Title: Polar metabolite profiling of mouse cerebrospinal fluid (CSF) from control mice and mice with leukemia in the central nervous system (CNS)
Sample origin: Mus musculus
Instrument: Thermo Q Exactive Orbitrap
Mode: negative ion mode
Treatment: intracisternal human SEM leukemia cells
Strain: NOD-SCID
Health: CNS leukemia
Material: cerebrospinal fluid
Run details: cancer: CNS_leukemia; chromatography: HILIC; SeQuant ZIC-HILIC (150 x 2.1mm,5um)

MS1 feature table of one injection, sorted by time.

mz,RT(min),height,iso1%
326.974,11.00,4.5e5,-
135.019,11.03,7.6e5,-
218.039,11.03,7.3e5,-
201.004,11.03,4.3e5,-
527.069,11.05,8.8e5,-
616.996,11.05,7.9e5,-
135.072,11.05,3.8e6,-
207.004,11.05,2.2e6,-
261.025,11.05,2.1e6,-
135.022,11.05,1.6e6,-
215.020,11.05,6.9e5,-
536.959,11.05,5.5e5,-
210.022,11.05,4.9e5,-
438.983,11.08,4.3e6,16
647.007,11.08,3.8e6,-
135.037,11.08,3.3e6,-
134.987,11.08,3.2e6,-
135.045,11.08,1.2e6,-
457.995,11.08,1.2e6,-
89.006,11.08,1.1e6,-
105.016,11.08,1.0e6,-
206.936,11.08,7.0e5,-
422.794,11.08,5.5e5,-
248.041,11.08,5.4e5,-
271.046,11.08,5.0e5,-
452.983,11.08,4.7e5,-
308.051,11.08,4.6e5,-
357.047,11.08,4.5e5,-
257.982,11.11,5.5e6,-
157.012,11.11,5.5e6,-
362.993,11.11,5.2e6,-
378.037,11.11,4.7e6,-
407.028,11.11,4.0e6,-
275.013,11.11,3.9e6,-
602.988,11.11,3.6e6,-
426.937,11.11,3.5e6,-
459.001,11.11,3.3e6,-
364.991,11.11,3.2e6,-
350.042,11.11,1.8e6,-
407.008,11.11,1.6e6,-
381.049,11.11,1.6e6,-
363.039,11.11,9.4e5,-
306.052,11.11,7.9e5,-
274.057,11.11,5.8e5,-
110.991,11.11,5.8e5,-
335.007,11.11,5.7e5,-
291.053,11.11,5.0e5,-
241.036,11.11,4.6e5,-
667.023,11.11,4.4e5,-
135.246,11.11,4.4e5,-
233.011,11.11,4.3e5,-
426.030,11.13,2.3e6,-
437.006,11.13,1.3e6,-
295.067,11.13,1.3e6,-
105.758,11.13,8.3e5,-
648.009,11.13,7.5e5,48
278.057,11.13,6.8e5,-
435.078,11.13,6.6e5,-
207.095,11.13,6.0e5,-
422.786,11.13,5.5e5,-
307.048,11.15,3.0e6,-
534.970,11.15,1.8e6,35
423.070,11.15,6.4e5,-
279.053,11.16,2.7e6,15
135.040,11.16,1.5e6,-
274.029,11.16,1.5e6,26
135.002,11.16,8.3e5,-
338.073,11.16,6.6e5,-
422.976,11.16,6.0e5,-
134.996,11.16,6.0e5,-
251.041,11.16,5.6e5,-
231.051,11.16,4.8e5,-
365.074,11.16,4.8e5,-
307.067,11.16,4.3e5,-
279.036,11.19,1.3e6,-
135.058,11.19,1.1e6,-
323.062,11.19,5.7e5,-
153.019,11.19,5.5e5,-
312.094,11.19,4.8e5,-
197.009,11.21,2.4e6,-
171.030,11.21,2.1e6,-
422.985,11.21,9.8e5,-
315.036,11.21,9.3e5,-
422.057,11.21,8.0e5,-
142.051,11.21,6.5e5,-
132.030,11.21,5.8e5,-
253.036,11.21,5.4e5,-
423.250,11.21,4.7e5,-
266.052,11.21,4.5e5,-
357.970,11.21,4.4e5,-
135.025,11.24,4.9e6,-
176.020,11.24,3.5e6,-
104.035,11.24,3.4e6,-
229.035,11.24,1.7e6,-
423.000,11.24,1.5e6,-
207.007,11.24,1.3e6,-
352.042,11.24,7.4e5,29
392.028,11.24,6.4e5,-
320.031,11.24,5.1e5,-
125.036,11.24,4.5e5,-
713.505,11.24,4.3e5,-
325.021,11.26,8.5e5,-
363.069,11.27,2.2e6,-
265.057,11.27,7.2e5,-
423.256,11.27,6.5e5,-
177.031,11.27,5.3e5,-
423.053,11.28,3.3e6,-
255.015,11.29,1.1e6,-
362.084,11.29,9.7e5,-
310.989,11.29,8.6e5,-
156.030,11.29,6.8e5,-
377.073,11.29,6.4e5,-
120.067,11.29,6.1e5,-
309.047,11.32,4.5e6,8
543.095,11.32,1.2e6,32
185.009,11.32,7.3e5,-
257.030,11.32,6.0e5,-
401.037,11.32,5.1e5,-
135.044,11.32,5.1e5,-
464.037,11.34,4.6e5,-
261.949,11.35,2.4e6,7
465.034,11.35,1.9e6,17
291.084,11.35,1.3e6,-
483.043,11.35,7.1e5,-
321.083,11.35,4.7e5,-
303.084,11.36,5.3e5,-
249.025,11.37,4.2e6,10
305.052,11.37,1.8e6,-
338.967,11.37,7.9e5,-
332.063,11.37,6.9e5,-
278.052,11.37,5.5e5,-
86.025,11.37,5.0e5,-
192.052,11.37,4.7e5,-
90.028,11.37,4.3e5,-
317.016,11.40,2.1e6,16
259.023,11.40,7.1e5,-
197.996,11.40,5.2e5,-
405.068,11.40,5.0e5,-
362.994,11.42,3.2e6,-
426.937,11.42,2.3e6,-
275.013,11.42,1.8e6,12
364.991,11.42,1.7e6,-
602.988,11.42,1.4e6,-
337.048,11.42,5.4e5,-
135.025,11.42,4.1e6,-
267.036,11.42,2.1e6,-
221.030,11.42,1.6e6,-
129.039,11.42,8.2e5,-
197.977,11.42,7.9e5,-
201.052,11.42,7.8e5,-
153.990,11.42,5.9e5,-
278.058,11.42,5.4e5,-
239.004,11.42,5.2e5,-
332.074,11.42,5.1e5,-
335.063,11.42,5.0e5,-
205.036,11.42,4.8e5,-
557.082,11.42,4.4e5,-
156.996,11.42,4.3e5,-
341.073,11.45,3.8e6,13
375.058,11.45,9.3e5,20
184.986,11.45,7.4e5,-
177.041,11.45,4.8e5,-
119.034,11.45,4.6e5,-
403.053,11.45,4.3e5,-
135.025,11.48,2.7e6,-
245.030,11.48,9.1e5,-
260.041,11.48,4.7e5,-
306.986,11.50,4.6e6,12
257.982,11.50,1.3e6,-
602.988,11.50,1.1e6,-
98.967,11.50,2.2e6,-
204.051,11.50,1.7e6,-
366.068,11.50,1.1e6,22
421.043,11.50,9.7e5,-
161.026,11.50,9.4e5,-
458.903,11.50,8.2e5,17
152.035,11.50,6.9e5,-
261.966,11.50,5.5e5,-
118.993,11.50,5.2e5,-
422.039,11.53,2.7e6,-
206.031,11.53,2.1e6,-
134.046,11.53,1.6e6,-
201.004,11.53,1.6e6,-
121.003,11.53,1.2e6,-
360.058,11.53,7.4e5,-
357.047,11.53,6.8e5,-
96.977,11.53,6.0e5,-
166.051,11.53,5.0e5,-
219.176,11.53,4.8e5,-
245.994,11.56,5.5e6,-
72.993,11.56,2.0e6,-
291.017,11.56,2.0e6,-
368.977,11.56,1.4e6,-
292.068,11.56,1.3e6,-
119.003,11.56,8.9e5,-
219.032,11.56,6.6e5,-
201.041,11.56,4.9e5,-
179.046,11.56,4.3e5,-
234.062,11.58,4.7e6,10
263.022,11.58,3.6e6,9
